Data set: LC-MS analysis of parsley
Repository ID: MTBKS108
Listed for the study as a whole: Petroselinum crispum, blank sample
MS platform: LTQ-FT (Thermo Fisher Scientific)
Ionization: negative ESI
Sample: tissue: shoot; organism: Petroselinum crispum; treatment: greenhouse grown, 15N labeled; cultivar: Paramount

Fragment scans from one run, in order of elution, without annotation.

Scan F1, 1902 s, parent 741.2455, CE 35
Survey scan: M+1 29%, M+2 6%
S (50-100%): [697.2877 411.3340]
M (15-50%): [329.2050]
W (0-15%): [711.0440 679.2961 619.0773 529.3049 427.2893]

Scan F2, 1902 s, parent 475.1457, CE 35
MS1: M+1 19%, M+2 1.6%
S (50-100%): [458.2980]
M (15-50%): [457.2946 416.1411 415.2003 414.3258 370.0396 300.1631 173.1369]
W (0-15%): [440.1759 429.9426 396.3766 358.2205 357.0586 343.8689 340.2866 337.2066 299.0818 282.3037 176.1725 175.0024 158.0132 156.9386]

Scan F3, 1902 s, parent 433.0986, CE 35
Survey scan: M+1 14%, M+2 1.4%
S (50-100%): [415.1309 301.0744]
M (15-50%): [416.2080 302.1086 257.0644 168.9620 168.0087]
W (0-15%): [390.2846 389.2127 284.0948 283.0741 258.1680 240.1640 239.0636 223.0526 179.1094 166.9841 151.0425 150.0457 125.0582]

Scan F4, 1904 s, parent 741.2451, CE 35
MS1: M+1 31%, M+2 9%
S (50-100%): [697.3472 411.1351]
M (15-50%): [329.1548]
W (0-15%): [723.3126 698.6928 696.6670 678.6925 619.2009 611.2892 494.8857 427.2731]

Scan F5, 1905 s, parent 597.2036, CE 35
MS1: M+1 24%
S (50-100%): [553.2711]

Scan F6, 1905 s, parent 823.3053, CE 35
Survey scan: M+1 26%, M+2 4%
S (50-100%): [411.1745]
W (0-15%): [804.3505 762.6935 493.2315]

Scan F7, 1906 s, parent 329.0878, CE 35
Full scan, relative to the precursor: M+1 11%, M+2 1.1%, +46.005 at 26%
S (50-100%): [166.9606]

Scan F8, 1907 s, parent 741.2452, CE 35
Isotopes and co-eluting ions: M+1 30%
S (50-100%): [697.2471 411.1841]
M (15-50%): [619.1681 329.2076]
W (0-15%): [723.2446 722.1686 710.4321 695.1985 679.0726 623.3477 621.2559 601.1160 578.3732 529.5747 505.1863 504.1155 499.3119 319.0514 275.1770]

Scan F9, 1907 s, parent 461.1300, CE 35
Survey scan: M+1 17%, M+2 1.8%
S (50-100%): [355.1064 337.1301]
M (15-50%): [193.0842]

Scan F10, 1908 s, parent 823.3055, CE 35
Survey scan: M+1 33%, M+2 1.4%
S (50-100%): [411.1389]
W (0-15%): [571.4308 493.1591]

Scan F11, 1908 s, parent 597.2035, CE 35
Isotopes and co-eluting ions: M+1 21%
S (50-100%): [553.2672]

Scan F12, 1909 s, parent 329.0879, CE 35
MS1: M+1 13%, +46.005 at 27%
S (50-100%): [167.0038]

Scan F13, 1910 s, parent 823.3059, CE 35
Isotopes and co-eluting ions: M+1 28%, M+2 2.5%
S (50-100%): [411.1625]
W (0-15%): [808.5403 455.0156]

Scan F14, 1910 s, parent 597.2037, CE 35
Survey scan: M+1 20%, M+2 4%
S (50-100%): [553.2308]

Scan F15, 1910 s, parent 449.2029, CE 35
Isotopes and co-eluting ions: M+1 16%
S (50-100%): [403.0437]
M (15-50%): [385.0158 345.0494 287.1217]
W (0-15%): [431.3623 411.2920 407.4530 405.2560 373.0881 367.1316 363.1374 361.2975 341.1451 317.2700 309.2090 268.7603 261.2129 259.1860 178.9976]

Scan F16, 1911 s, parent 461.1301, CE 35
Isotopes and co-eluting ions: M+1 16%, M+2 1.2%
S (50-100%): [355.0258 337.0801]
M (15-50%): [192.9849]

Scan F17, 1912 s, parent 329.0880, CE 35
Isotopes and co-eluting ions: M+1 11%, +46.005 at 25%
S (50-100%): [167.0317]
W (0-15%): [152.0504]

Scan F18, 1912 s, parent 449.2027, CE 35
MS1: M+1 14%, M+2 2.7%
S (50-100%): [403.0358]
M (15-50%): [385.0424]
W (0-15%): [431.0346 405.0977 367.2730 345.1038 341.2029 317.2631 287.0783]

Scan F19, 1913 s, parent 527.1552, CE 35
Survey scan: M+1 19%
S (50-100%): [481.2463 409.2305]
W (0-15%): [508.9598 483.2781 466.8963 435.3669 391.3668 365.2438 349.3068 347.1979 203.1975 185.1071 175.0286]

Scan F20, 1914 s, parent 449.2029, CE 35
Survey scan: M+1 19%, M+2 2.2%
S (50-100%): [403.0243]
M (15-50%): [385.2068 341.2955]
W (0-15%): [431.1883 405.2069 367.2319 345.0747 309.1760 287.2651]

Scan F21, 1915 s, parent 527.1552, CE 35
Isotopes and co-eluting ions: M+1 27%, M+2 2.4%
S (50-100%): [481.2945 409.2656]
W (0-15%): [509.0173 491.1332 483.1549 480.0159 467.1376 391.3282 365.2601 349.2361 305.2525 203.1155 184.9650 179.0541 174.9946]

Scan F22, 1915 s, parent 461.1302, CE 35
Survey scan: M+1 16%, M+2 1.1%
S (50-100%): [356.1427 355.1506 338.2165]
M (15-50%): [337.1364 193.0735]
W (0-15%): [194.1020]

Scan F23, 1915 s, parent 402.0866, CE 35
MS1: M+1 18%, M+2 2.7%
S (50-100%): [151.9023]
M (15-50%): [249.1209]
W (0-15%): [384.2676]

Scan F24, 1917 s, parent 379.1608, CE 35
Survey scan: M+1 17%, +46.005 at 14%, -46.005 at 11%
S (50-100%): [333.1621]
W (0-15%): [361.1741 217.1685 199.1311]

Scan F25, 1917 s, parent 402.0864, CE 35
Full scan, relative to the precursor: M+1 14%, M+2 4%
S (50-100%): [151.9365]
M (15-50%): [249.0996]

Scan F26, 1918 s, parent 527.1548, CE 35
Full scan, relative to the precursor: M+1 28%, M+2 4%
S (50-100%): [481.2379 409.1903]
W (0-15%): [509.1569 467.1855 391.1131 365.1783 305.2921 203.0832 185.1166]

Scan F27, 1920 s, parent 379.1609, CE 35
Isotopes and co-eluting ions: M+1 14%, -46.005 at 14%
S (50-100%): [333.1443]
W (0-15%): [361.3348 217.1434 199.1954]

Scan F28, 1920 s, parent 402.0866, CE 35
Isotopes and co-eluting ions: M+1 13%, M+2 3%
S (50-100%): [152.0376]
M (15-50%): [249.1183]

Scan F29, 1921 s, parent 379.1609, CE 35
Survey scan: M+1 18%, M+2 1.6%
S (50-100%): [333.2974]
W (0-15%): [361.2902 332.6950 267.1301 217.1995 199.0788]

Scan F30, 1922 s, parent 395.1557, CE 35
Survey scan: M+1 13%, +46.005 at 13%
S (50-100%): [349.0986]
M (15-50%): [263.1526]
W (0-15%): [377.2796 233.1765 160.8900]

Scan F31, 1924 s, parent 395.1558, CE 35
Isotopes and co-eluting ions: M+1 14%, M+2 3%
S (50-100%): [349.2252]
M (15-50%): [263.1920]
W (0-15%): [377.0974 293.0286 233.1949 161.0261]

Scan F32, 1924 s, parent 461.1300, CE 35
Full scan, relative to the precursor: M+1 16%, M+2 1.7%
S (50-100%): [356.1617 355.2114 338.1141]
M (15-50%): [337.1465 192.9575]
W (0-15%): [444.1967 194.0703]

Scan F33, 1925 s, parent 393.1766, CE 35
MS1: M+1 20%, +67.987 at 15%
S (50-100%): [347.1648]
M (15-50%): [375.1062 349.3760 309.0025 231.1575]
W (0-15%): [378.4247 363.3642 351.0986 331.1047 329.9509 315.3576 305.2000 283.0696 267.0709 261.1033 235.0682 212.9251 179.0411 162.0425 151.1635 113.0588]

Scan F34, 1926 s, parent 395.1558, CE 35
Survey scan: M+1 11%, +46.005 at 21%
S (50-100%): [349.2163 263.1769]
M (15-50%): [233.1037]
W (0-15%): [377.2621 357.1169 348.3602 335.2804 293.0484 161.0426]

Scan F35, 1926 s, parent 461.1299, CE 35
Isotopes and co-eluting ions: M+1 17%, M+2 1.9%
S (50-100%): [356.1050 355.1139 338.1019 337.1169]
M (15-50%): [193.0180]
W (0-15%): [330.1709 329.2328 194.1319]

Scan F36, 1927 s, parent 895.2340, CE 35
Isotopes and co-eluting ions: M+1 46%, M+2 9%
S (50-100%): [813.4545 583.0458 447.3398]
M (15-50%): [877.3531 876.7435 861.3856 848.6631 810.8456 805.4863 803.3486 789.5175 783.0042 779.4064 773.4366 733.1912 633.4172 608.2708 412.4166]
W (0-15%): [817.1157 679.1245 498.8689 258.9703]

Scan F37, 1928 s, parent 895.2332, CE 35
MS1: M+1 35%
S (50-100%): [447.1386]
M (15-50%): [876.7067 733.4376 550.2904]
W (0-15%): [851.5259 829.0699 811.3334 788.4109 780.2580 773.5019 719.2321 669.4114 641.5856 603.1301 594.8940 532.2546 521.2079 445.9350]

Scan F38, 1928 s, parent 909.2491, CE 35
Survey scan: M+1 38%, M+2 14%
S (50-100%): [887.4868 865.2556]
M (15-50%): [879.2983 777.1660 743.2076 705.2456 605.2231 597.0808 314.2097 297.1000]
W (0-15%): [888.9908]

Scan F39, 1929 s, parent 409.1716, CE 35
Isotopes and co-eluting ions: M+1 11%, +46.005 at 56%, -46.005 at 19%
S (50-100%): [277.1030]
M (15-50%): [391.1647 365.1687 363.2765 279.1810 148.9332]
W (0-15%): [372.3467 349.2474 329.2887 307.1922 295.2954 293.1039 289.2188 257.1100 241.0139 237.2115 232.9479 161.0782]

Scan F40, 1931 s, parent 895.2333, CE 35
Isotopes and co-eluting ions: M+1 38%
S (50-100%): [733.2410 447.3752]
M (15-50%): [877.1459 807.1718 789.0577 773.6557 623.4050 546.3894 487.0977]
W (0-15%): [749.4178 739.0864 455.0340 378.8968]

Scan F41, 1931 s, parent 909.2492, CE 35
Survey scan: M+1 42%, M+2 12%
S (50-100%): [891.2037 879.2925 873.4319 773.3126 729.2925 716.9890 607.2766 503.0749 447.1697]
M (15-50%): [865.2073 838.9628 823.3569 491.3517 408.9071]

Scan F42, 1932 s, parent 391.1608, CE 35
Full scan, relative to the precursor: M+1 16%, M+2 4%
S (50-100%): [345.1334 259.1235]
M (15-50%): [233.1189 161.0434]
W (0-15%): [373.2707 359.4192 331.0259 293.0359 235.0139 179.0062 113.0593]

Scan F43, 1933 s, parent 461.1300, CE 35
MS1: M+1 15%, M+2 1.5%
S (50-100%): [355.1109 337.1323]
M (15-50%): [193.0104]
W (0-15%): [329.2476]

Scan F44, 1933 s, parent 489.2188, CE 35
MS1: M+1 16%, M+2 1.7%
S (50-100%): [443.2969]
W (0-15%): [471.1909 401.1064]

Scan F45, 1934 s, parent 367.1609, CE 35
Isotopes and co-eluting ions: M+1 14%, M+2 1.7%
S (50-100%): [351.2735 349.2126 173.0104]
M (15-50%): [201.0394 183.1192 179.0702 170.9967 125.0197]
W (0-15%): [325.1616 237.0176 235.0725 219.2200 205.2167 161.0444 159.0433 156.9729 154.9571 146.8585 144.9987 142.9722 131.0246 127.0579]

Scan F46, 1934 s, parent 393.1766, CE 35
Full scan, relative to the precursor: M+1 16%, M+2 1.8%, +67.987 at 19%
S (50-100%): [347.2332]
M (15-50%): [375.2282 309.1545]
W (0-15%): [363.0791 356.9808 349.1396 344.9600 331.2726 261.2207 231.1452 213.2438 199.0445 179.0623]

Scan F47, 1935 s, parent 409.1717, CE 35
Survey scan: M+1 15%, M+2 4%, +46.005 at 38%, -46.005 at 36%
S (50-100%): [391.0375 309.1449 279.1504 277.1366 275.0452 257.0719]
M (15-50%): [365.3209 363.1569 351.2390 349.3066 160.9279]
W (0-15%): [345.2266 337.3517 335.2454 293.1873 291.1216 237.0435 235.1996 233.0383 181.1207 143.1566 129.1724]

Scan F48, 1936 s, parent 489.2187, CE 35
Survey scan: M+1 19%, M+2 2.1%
S (50-100%): [443.2794]
W (0-15%): [471.2063 401.1277]

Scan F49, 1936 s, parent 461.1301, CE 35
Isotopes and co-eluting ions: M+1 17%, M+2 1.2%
S (50-100%): [355.0505 337.1855]
M (15-50%): [193.0515]
W (0-15%): [417.2381 345.1999 329.1148]

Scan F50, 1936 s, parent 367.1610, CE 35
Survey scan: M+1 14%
S (50-100%): [351.1454 349.1267]
M (15-50%): [183.0689 178.9829 173.1111 171.0633 144.9476]
W (0-15%): [323.2900 321.2177 306.9068 279.0429 219.1459 201.1056 189.0013 159.0556 156.9852 155.0453 147.0344 126.9758 125.1287]

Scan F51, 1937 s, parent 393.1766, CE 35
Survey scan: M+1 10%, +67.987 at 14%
S (50-100%): [347.1839]
W (0-15%): [374.9051 365.1314 363.3318 357.3164 349.2834 333.2196 309.0588 303.1476 267.1594 213.0913 178.9885]

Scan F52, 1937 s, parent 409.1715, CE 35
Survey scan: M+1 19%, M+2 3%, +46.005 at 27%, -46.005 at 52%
S (50-100%): [391.0683 309.1915 275.0240 257.0923]
M (15-50%): [363.1497 349.2636 279.0231 277.2213]
W (0-15%): [372.9670 365.2261 351.1608 291.1485 213.1893 181.0786 179.0431 161.0511 145.0479 129.0400]

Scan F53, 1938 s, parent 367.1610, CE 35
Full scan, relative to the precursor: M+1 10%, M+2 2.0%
S (50-100%): [351.1429 349.2587]
M (15-50%): [183.0729 178.9743 173.0100 171.0132 155.0700 144.9712]
W (0-15%): [337.3315 321.0533 279.1108 235.2093 219.1049 203.0387 201.0536 184.9807 159.0156 146.9384 143.0386 140.9560 126.9884 124.9308]

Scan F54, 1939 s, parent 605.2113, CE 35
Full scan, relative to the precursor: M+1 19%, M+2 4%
S (50-100%): [587.3116]
M (15-50%): [569.2800 551.2695]
W (0-15%): [507.0961 411.2720 395.2739]

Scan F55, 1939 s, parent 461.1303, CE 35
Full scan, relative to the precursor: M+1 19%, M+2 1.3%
S (50-100%): [355.0505 337.0528]
M (15-50%): [345.2224 329.2514 193.0860]
W (0-15%): [443.2103 417.2153 373.1696 299.1779 167.0948 137.0698]

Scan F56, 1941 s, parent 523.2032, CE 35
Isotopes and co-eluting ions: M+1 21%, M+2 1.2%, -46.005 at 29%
S (50-100%): [477.2151]
M (15-50%): [505.1710 361.1647]
W (0-15%): [487.0902 463.2660]

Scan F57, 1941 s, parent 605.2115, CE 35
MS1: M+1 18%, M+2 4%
S (50-100%): [587.1901]
M (15-50%): [569.2444]
W (0-15%): [551.1895 411.2092 395.2180]

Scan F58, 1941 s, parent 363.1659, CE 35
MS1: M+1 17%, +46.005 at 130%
S (50-100%): [201.1400]
W (0-15%): [161.0400 112.9652]

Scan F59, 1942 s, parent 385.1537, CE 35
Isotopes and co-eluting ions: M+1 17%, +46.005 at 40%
S (50-100%): [367.1479]
M (15-50%): [341.0112 339.3177 337.2104 293.3185 249.9203 221.1874 209.0079 197.0414 179.2206]

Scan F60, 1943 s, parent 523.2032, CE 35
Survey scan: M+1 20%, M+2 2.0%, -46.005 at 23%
S (50-100%): [477.2365]
M (15-50%): [505.2291]
W (0-15%): [487.4166 463.2531 361.2287 293.1768]
